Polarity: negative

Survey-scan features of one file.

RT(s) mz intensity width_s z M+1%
213 277.123 4.9e1 5 - -
214 755.207 1.4e2 3 1 39
215 137.008 4.1e1 9 - -
221 683.256 5.0e1 3 - -
222 508.095 1.2e2 3 1 24
224 1133.311 7.0e1 4 - -
225 739.205 2.2e3 3 1 34
225 771.199 3.1e2 3 1 41
225 839.133 9.7e1 3 - -
225 837.168 6.0e1 3 - -
225 792.113 3.3e1 4 1 76
226 447.058 6.3e1 8 - -
229 811.295 4.8e1 4 - -
230 551.176 1.7e2 5 - -
230 386.112 1.5e3 3 - -
230 824.148 7.3e2 4 1 46
230 771.228 3.2e2 3 1 35
230 206.056 2.6e2 3 - -
230 265.072 2.2e2 3 1 16
230 325.094 1.8e2 3 - -
230 164.048 1.7e2 3 1 17
230 295.085 8.2e1 4 - -
230 421.096 6.7e1 2 - -
230 116.928 6.0e1 5 - -
230 552.186 5.2e1 4 - -
230 822.157 4.6e1 4 - -
230 453.101 4.0e1 4 - -
230 796.195 3.9e1 3 - -
231 205.044 1.3e3 3 - -
231 223.057 1.1e3 3 - -
231 247.060 5.4e2 3 - -
231 1210.273 4.3e2 3 1 85
231 871.161 3.3e2 3 1 41
231 387.123 3.2e2 3 - -
231 190.027 3.0e2 3 - -
231 769.220 1.6e2 3 - -
231 224.067 1.5e2 4 - -
231 248.067 8.8e1 3 - -
231 501.086 8.3e1 4 - -
231 875.158 7.3e1 3 - -
